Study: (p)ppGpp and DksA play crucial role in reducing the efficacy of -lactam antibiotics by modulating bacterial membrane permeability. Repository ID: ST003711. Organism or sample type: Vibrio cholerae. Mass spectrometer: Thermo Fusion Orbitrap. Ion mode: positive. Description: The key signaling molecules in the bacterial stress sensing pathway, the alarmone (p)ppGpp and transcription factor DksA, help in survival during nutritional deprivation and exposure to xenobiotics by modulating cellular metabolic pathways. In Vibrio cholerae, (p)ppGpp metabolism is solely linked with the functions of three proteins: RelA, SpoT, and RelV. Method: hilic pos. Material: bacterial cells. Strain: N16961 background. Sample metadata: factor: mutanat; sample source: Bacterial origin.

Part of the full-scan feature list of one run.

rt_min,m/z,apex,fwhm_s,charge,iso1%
11.45,572.6771,5.3e3,140,-,-
11.48,306.7744,9.8e3,293,-,-
11.48,610.6330,5.2e3,64,-,-
11.48,460.6264,4.6e3,62,-,-
11.51,546.6533,6.5e3,53,-,-
11.54,227.2006,4.8e3,52,-,-
11.54,113.0710,4.6e3,37,-,-
11.57,384.6964,1.1e4,282,-,-
11.57,300.8117,4.9e3,14,-,-
11.60,203.0811,9.4e3,39,-,-
11.60,442.6548,5.2e3,41,-,-
11.60,297.0583,5.0e3,92,-,-
11.63,508.6792,5.2e3,303,-,-
11.63,608.6358,5.1e3,68,-,-
11.66,195.1226,8.3e3,23,-,-
11.66,360.7170,5.3e3,197,-,-
11.81,510.6767,5.1e3,236,-,-
11.81,112.0758,4.7e3,41,-,-
11.81,294.2914,4.4e3,25,-,-
11.84,139.9147,5.2e3,214,-,-
11.84,155.1431,4.7e3,342,-,-
11.84,364.3422,4.5e3,41,-,-
11.87,146.1652,9.0e3,23,-,-
11.87,312.7616,4.6e3,82,-,-
11.90,70.0653,6.0e3,16,-,-
11.90,144.1384,5.0e3,130,-,-
11.93,348.7591,5.3e3,46,-,-
11.93,81.0700,5.2e3,197,-,-
11.96,86.0602,4.6e3,107,-,-
11.99,370.7198,4.6e3,21,-,-
12.02,122.0813,4.5e4,339,-,-
12.05,203.0855,1.0e4,13,-,-
12.05,412.6207,6.1e3,66,-,-
12.08,115.0948,3.8e4,105,-,-
12.11,181.0285,4.2e4,550,-,-
12.14,94.9297,3.9e4,36,-,-
12.14,195.1224,7.3e3,11,-,-
12.14,320.7220,5.6e3,399,-,-
12.14,376.9289,5.2e3,30,-,-
12.14,558.5854,4.6e3,82,-,-
12.17,286.2378,7.9e3,73,-,-
12.17,127.1231,4.6e3,105,-,-
12.20,160.0455,5.4e3,91,-,-
12.20,436.6471,4.5e3,55,-,-
12.23,139.1482,1.1e4,584,-,-
12.23,175.1329,9.4e3,87,-,-
12.23,424.6968,5.5e3,280,-,-
12.23,351.3300,5.1e3,171,-,-
12.26,263.2493,1.0e4,59,-,-
12.29,167.0485,7.9e3,20,-,-
12.29,378.6809,4.7e3,109,-,-
12.31,374.7438,6.3e3,80,-,-
12.31,376.7880,4.8e3,130,-,-
12.34,195.1227,7.8e3,20,-,-
12.37,200.1281,4.8e3,71,-,-
12.40,372.3191,6.3e3,114,-,-
12.40,484.5560,5.3e3,18,-,-
12.43,544.6560,4.9e3,16,-,-
12.46,232.2213,7.0e3,76,-,-
12.46,245.2337,4.9e3,174,-,-
12.58,388.7201,4.6e3,146,-,-
12.64,195.1225,7.9e3,16,-,-
12.70,263.2493,8.9e3,19,-,-
12.76,668.5919,6.2e3,60,-,-
12.76,200.1281,5.0e3,21,-,-
12.79,168.1495,5.8e3,62,-,-
12.79,538.1627,5.8e3,123,-,-
12.79,128.0707,4.8e3,201,-,-
12.79,294.7899,4.6e3,62,-,-
12.82,231.2180,4.1e4,288,-,-
12.82,203.0811,1.1e4,35,-,-
12.82,203.0855,1.1e4,35,-,-
12.82,125.0962,4.4e3,34,-,-
12.88,372.7462,8.2e3,48,-,-
12.88,195.1226,7.2e3,28,-,-
12.88,102.0551,5.1e3,50,-,-
12.88,392.2878,4.5e3,121,-,-
12.88,360.7093,4.4e3,86,-,-
12.91,408.7410,4.5e3,30,-,-
12.94,94.9297,3.6e4,30,-,-
12.96,250.8079,1.2e4,527,-,-
12.96,371.1013,5.2e3,121,-,-
12.96,456.6317,4.9e3,21,-,-
12.96,114.0663,4.8e3,55,-,-
12.99,352.7618,4.7e3,28,-,-
13.05,263.2493,1.0e4,29,-,-
13.14,197.1536,4.9e3,39,-,-
13.17,584.6092,5.1e3,268,-,-
13.17,103.1231,4.8e3,12,-,-
13.20,248.2302,4.6e3,149,-,-
13.23,94.9297,3.5e4,20,-,-
13.23,297.0582,4.6e3,59,-,-
13.26,227.2006,4.4e3,46,-,-
13.29,195.1227,8.4e3,20,-,-
13.32,277.2653,2.0e4,773,-,-
13.32,266.8392,4.6e3,98,-,-
13.38,376.7880,5.2e3,68,-,-
13.38,306.2639,5.1e3,107,-,-
13.41,118.0686,4.9e3,27,-,-
13.41,239.2006,4.8e3,32,-,-
13.44,247.2268,2.2e4,685,-,-
13.44,201.0264,4.7e3,66,-,-
13.47,263.2493,8.4e3,50,-,-
13.50,484.0759,5.3e3,29,-,-
13.50,510.6767,5.0e3,57,-,-
13.50,355.0115,4.7e3,103,-,-
13.56,175.1329,7.2e3,36,-,-
13.56,611.1849,6.1e3,35,-,-
13.56,270.8850,5.1e3,71,-,-
13.56,304.7479,4.8e3,238,-,-
13.62,195.1228,8.5e3,12,-,-
13.68,219.1744,4.7e3,41,-,-
13.71,94.9297,3.7e4,46,-,-
13.74,368.8620,4.9e3,130,-,-
13.74,685.2037,4.9e3,28,-,-
13.77,169.1223,4.4e3,41,-,-
13.80,374.6860,4.7e3,48,-,-
13.80,227.2006,4.5e3,28,-,-
13.80,297.0583,4.4e3,19,-,-
13.83,252.8054,6.6e3,28,-,-
13.83,526.6505,4.5e3,14,-,-
13.83,450.7206,4.5e3,28,-,-
13.83,252.8628,4.4e3,53,-,-
13.86,344.7432,4.6e3,30,-,-
13.88,158.0965,4.9e3,217,-,-
13.94,326.8514,4.7e3,110,-,-
13.97,132.1496,1.2e4,491,-,-
14.00,294.7900,4.4e3,50,-,-
14.06,175.1329,8.3e3,80,-,-
14.06,434.7466,4.5e3,202,-,-
14.09,303.2894,4.8e3,18,-,-
14.09,596.7035,4.4e3,41,-,-
14.12,276.2533,6.2e3,18,-,-
14.12,174.1125,4.7e3,58,-,-
14.15,200.8939,4.6e3,39,-,-
14.15,486.5532,4.5e3,46,-,-
14.21,165.0509,3.5e4,365,-,-
14.21,546.6533,5.3e3,53,-,-
14.24,71.0857,1.4e4,768,-,-
14.24,374.6861,4.5e3,67,-,-
14.27,263.2490,7.3e3,19,-,-
14.27,280.2759,4.6e3,110,-,-
14.30,136.1050,1.1e4,754,-,-
14.30,584.6091,5.3e3,67,-,-
14.33,170.1288,4.4e3,55,-,-
14.39,538.1628,4.9e3,37,-,-
14.39,289.1412,4.8e3,73,-,-
14.42,158.0965,5.0e3,110,-,-
14.50,328.7355,4.5e3,62,-,-
14.50,269.2476,4.4e3,99,-,-
14.56,195.1227,8.0e3,43,-,-
14.56,263.2493,7.5e3,27,-,-
14.56,394.3470,5.4e3,103,-,-
14.56,129.1023,5.1e3,233,-,-
14.56,150.0267,4.6e3,112,-,-
14.68,195.1227,9.9e3,27,-,-
14.68,172.8514,5.8e3,46,-,-
14.71,169.0374,4.5e3,158,-,-
14.74,270.8105,5.2e3,78,-,-
14.77,112.0758,5.5e3,117,-,-
14.77,306.2720,5.3e3,149,-,-
14.77,421.3224,5.2e3,37,-,-
14.77,388.7201,4.7e3,135,-,-
14.83,289.1411,4.8e3,48,-,-
14.83,116.9860,4.4e3,92,-,-
14.86,232.8418,9.3e3,39,-,-
14.86,137.0459,4.6e3,57,-,-
14.86,155.1067,4.4e3,55,-,-
14.89,546.6533,6.0e3,62,-,-
14.89,510.6766,4.8e3,60,-,-
14.92,345.0871,5.6e3,158,-,-
14.95,166.0518,6.0e3,92,-,-
14.95,315.2121,5.2e3,46,-,-
14.95,185.0463,4.6e3,67,-,-
14.98,562.6274,5.2e3,123,-,-
14.98,570.6796,4.6e3,135,-,-
14.98,269.2476,4.4e3,43,-,-
15.04,257.2476,1.0e4,28,-,-
15.04,276.2533,7.6e3,18,-,-
15.10,141.0053,4.8e3,204,-,-
15.12,376.7880,5.4e3,69,-,-
15.12,98.9190,4.4e3,71,-,-
15.15,195.1225,7.4e3,11,-,-
15.15,508.6791,4.8e3,87,-,-
15.18,263.2494,8.6e3,44,-,-
15.24,196.9524,1.1e4,392,-,-
15.24,469.2772,6.1e3,27,-,-
15.24,358.9801,5.5e3,89,-,-
15.27,195.1227,8.4e3,16,-,-
15.27,332.8111,4.8e3,25,-,-
15.30,262.9780,7.5e3,122,-,-
15.33,199.1693,3.5e4,208,-,-
15.33,255.1955,4.9e3,18,-,-
15.36,360.7171,5.2e3,225,-,-
15.36,248.7815,5.0e3,66,-,-
15.36,253.2163,4.8e3,197,-,-
15.42,572.6773,4.4e3,39,-,-
15.45,485.0733,5.1e3,27,-,-
15.48,226.1590,6.6e3,89,-,-
15.48,175.1635,5.0e3,151,-,-
15.51,392.2878,5.5e3,48,-,-
15.54,466.1489,4.5e3,53,-,-
15.57,94.9297,3.4e4,66,-,-
15.60,386.6939,5.6e3,112,-,-
15.60,217.0496,4.9e3,16,-,-
15.60,468.5819,4.7e3,46,-,-
15.66,127.0754,4.5e3,78,-,-
15.69,332.8110,4.8e3,94,-,-
15.69,610.6332,4.5e3,66,-,-
15.74,484.0762,4.8e3,108,-,-
15.77,195.1227,7.7e3,14,-,-
15.77,227.1754,4.5e3,80,-,-
15.80,269.2112,7.0e3,200,-,-
15.83,142.0350,1.8e4,479,-,-
15.83,241.2162,8.0e3,241,-,-
15.83,326.8514,5.2e3,163,-,-
15.83,162.0761,4.6e3,27,-,-
15.86,183.0615,1.5e4,371,-,-
15.89,159.1128,8.6e3,202,-,-
15.92,195.1226,8.4e3,11,-,-
15.92,139.0503,7.8e3,245,-,-
15.92,252.9188,5.2e3,67,-,-
15.95,163.1329,5.7e4,747,-,-
15.95,188.1757,5.7e3,19,-,-
15.98,175.1635,5.0e3,27,-,-
16.01,94.9297,3.4e4,23,-,-
16.01,83.0605,4.4e3,89,-,-
16.04,70.0653,5.1e3,48,-,-
16.07,134.0635,5.0e3,97,-,-
16.07,538.1628,4.5e3,53,-,-
16.10,124.0244,1.0e4,216,-,-
16.10,195.1227,8.0e3,14,-,-
16.10,234.1337,8.0e3,126,-,-
16.10,225.1849,5.1e3,35,-,-
16.13,278.9518,1.8e4,383,-,-
16.13,181.1223,5.2e3,18,-,-
16.16,376.9288,6.3e3,99,-,-
16.25,94.9297,3.8e4,27,-,-
16.25,199.2057,1.1e4,227,-,-
16.25,263.2493,8.3e3,103,-,-
16.28,200.0230,5.7e4,461,-,-
16.37,280.9497,6.7e3,117,-,-
16.39,315.2121,4.6e3,76,-,-
16.42,136.0618,2.5e4,117,-,-
16.42,274.8265,5.1e3,50,-,-
16.42,685.2037,4.7e3,55,-,-
16.48,195.1229,8.2e3,28,-,-
16.48,466.1487,6.5e3,28,-,-
16.48,450.7208,4.5e3,11,-,-
16.51,211.1693,4.6e3,44,-,-
16.54,201.1485,4.4e3,12,-,-
16.57,85.1013,2.3e4,773,-,-
16.57,203.0811,9.0e3,167,-,-
16.57,269.2476,4.8e3,83,-,-
16.60,200.1281,5.4e3,115,-,-
16.60,185.0463,5.1e3,239,-,-
16.60,376.7880,4.7e3,41,-,-
16.60,362.7145,4.6e3,87,-,-
16.66,274.2459,5.5e3,296,-,-
16.72,368.8620,5.2e3,85,-,-
16.75,298.2207,4.8e3,172,-,-
16.75,173.1173,4.6e3,76,-,-
16.78,118.0944,7.7e3,32,-,-
16.78,132.0656,7.1e3,131,-,-
16.78,155.1067,5.9e3,255,-,-
16.84,94.9297,3.8e4,34,-,-
16.84,123.0554,2.7e4,426,-,-
16.84,308.7717,6.7e3,30,-,-
16.84,584.6092,5.5e3,27,-,-
16.90,128.0707,6.1e3,216,-,-
16.90,127.1118,5.1e3,39,-,-
16.96,280.2759,4.8e3,103,-,-
16.96,294.2914,4.6e3,67,-,-
16.96,368.7224,4.4e3,71,-,-
17.01,175.1329,1.0e4,128,-,-
17.01,684.2031,6.4e3,62,-,-
17.01,86.0602,5.3e3,66,-,-
17.07,158.0125,4.4e4,511,-,-
17.07,200.1838,4.4e3,21,-,-
17.10,209.1536,6.1e3,207,-,-
17.16,219.1744,6.7e3,289,-,-
17.16,227.2006,6.1e3,67,-,-
17.19,259.2129,1.0e4,69,-,-
17.19,310.2013,4.5e3,32,-,-
17.22,122.0813,5.6e4,271,-,-
17.22,112.0758,6.7e3,34,-,-
17.22,484.0763,4.8e3,119,-,-
17.25,184.0455,2.9e4,369,-,-
17.25,75.0554,5.7e3,25,-,-
17.28,421.3222,6.2e3,142,-,-
17.28,392.2878,5.1e3,92,-,-
17.31,297.1688,1.4e4,76,-,-
17.31,199.0390,1.2e4,390,-,-
17.31,195.1228,1.0e4,32,-,-
17.31,175.1329,7.8e3,51,-,-
17.31,197.1536,7.0e3,151,-,-
17.31,410.7203,4.5e3,58,-,-
17.34,127.1118,4.5e3,16,-,-
17.37,141.1638,1.7e4,752,-,-
17.37,98.9755,1.1e4,387,-,-
17.40,104.0707,9.8e3,128,-,-
17.40,115.0755,8.2e3,351,-,-
17.40,263.2489,7.6e3,16,-,-
17.40,141.0911,6.5e3,168,-,-
17.40,186.0430,5.6e3,60,-,-
17.43,79.0214,2.8e4,257,-,-
17.43,118.0686,5.3e3,202,-,-
17.43,351.3299,5.0e3,229,-,-
17.46,113.0710,4.6e3,152,-,-
17.49,294.9294,2.0e4,470,-,-
17.49,122.0894,7.0e3,135,-,-
17.49,466.1487,5.2e3,27,-,-
17.49,201.0264,5.0e3,74,-,-
17.49,116.9860,5.0e3,110,-,-
17.49,229.1435,4.4e3,53,-,-
17.52,94.9297,3.8e4,28,-,-
17.52,160.0455,8.5e3,120,-,-
17.52,221.1536,6.3e3,99,-,-
17.52,388.7202,5.1e3,85,-,-
17.52,334.8647,4.7e3,96,-,-
17.55,167.1067,5.1e3,179,-,-
17.55,102.0551,4.6e3,278,-,-
17.61,139.0754,1.0e4,161,-,-
17.61,256.1908,5.4e3,163,-,-
17.61,274.2741,5.3e3,28,-,-
17.61,253.1799,4.8e3,222,-,-
17.61,87.0442,4.7e3,112,-,-
17.63,153.1274,1.5e4,238,-,-
17.63,111.0805,7.0e3,110,-,-
17.63,248.2302,4.8e3,103,-,-
17.66,111.1169,1.5e4,303,-,-
17.69,263.2492,9.9e3,23,-,-
17.69,176.0231,9.8e3,140,-,-
17.69,146.0812,7.3e3,83,-,-
17.69,467.1408,6.1e3,149,-,-
17.69,162.0761,4.5e3,50,-,-
17.72,81.0700,9.0e3,62,-,-
17.72,376.9288,4.7e3,66,-,-
17.75,276.8316,6.9e3,112,-,-
17.75,84.0445,4.8e3,140,-,-
17.78,123.0554,2.8e4,78,-,-
17.78,570.6797,5.7e3,53,-,-
17.81,287.2217,5.4e4,369,-,-
17.81,171.1380,1.5e4,202,-,-
17.81,219.0176,1.3e4,154,-,-
17.81,234.2428,1.1e4,147,-,-
17.81,152.1282,9.7e3,184,-,-
17.81,73.0649,7.3e3,114,-,-
17.81,368.7225,5.2e3,35,-,-
17.84,94.9297,3.7e4,14,-,-
17.84,446.1195,3.0e4,207,-,-
17.84,180.1594,8.8e3,379,-,-
17.84,202.0561,7.9e3,115,-,-
17.87,113.0598,4.5e3,64,-,-
17.87,134.0635,4.4e3,80,-,-
17.87,97.1013,4.4e3,106,-,-
17.90,89.0598,1.0e4,195,-,-
17.93,158.9965,1.1e4,27,-,-
17.93,183.1016,7.0e3,195,-,-
17.93,127.0754,5.4e3,119,-,-
17.96,195.1227,9.5e3,11,-,-
17.96,362.7144,4.6e3,12,-,-
17.99,420.3191,3.2e4,672,-,-
17.99,137.1326,2.1e4,243,-,-
17.99,133.0860,8.2e3,112,-,-
17.99,151.1118,5.5e3,119,-,-
18.02,177.0071,1.4e4,229,-,-
18.02,109.0761,1.2e4,213,-,-
18.02,144.1384,7.3e3,96,-,-
18.02,217.2162,6.4e3,153,-,-
18.02,466.1486,6.2e3,25,-,-
18.05,288.2250,1.3e4,186,-,-
18.05,263.2492,7.1e3,28,-,-
18.05,448.1170,6.9e3,53,-,-
18.05,424.6968,5.3e3,19,-,-
18.08,211.1693,5.3e3,48,-,-
18.08,253.2162,5.2e3,12,-,-
18.14,483.0760,1.5e4,413,-,-
18.14,143.1067,9.4e3,126,-,-
18.17,75.0918,9.6e3,90,-,-
18.17,200.1726,9.5e3,207,-,-
18.17,163.0390,4.6e3,96,-,-
18.17,109.1013,4.6e3,156,-,-
18.20,465.1424,5.7e4,220,-,-
18.20,127.1231,6.1e3,21,-,-
18.23,150.0267,5.5e3,57,-,-
18.23,364.7330,5.1e3,137,-,-
18.26,124.0394,3.3e4,532,-,-
18.26,164.1363,7.2e3,154,-,-
18.26,266.8392,5.4e3,57,-,-
18.26,274.2459,5.0e3,83,-,-
18.26,280.2759,5.0e3,25,-,-
18.28,371.1013,1.2e4,151,-,-
18.28,140.1152,1.1e4,144,-,-
18.34,83.0857,5.9e3,140,-,-
18.34,334.8646,4.7e3,53,-,-
18.34,185.0921,4.5e3,35,-,-
18.34,310.2014,4.4e3,11,-,-
18.37,199.1693,4.9e4,236,-,-
18.37,116.0166,9.6e3,266,-,-
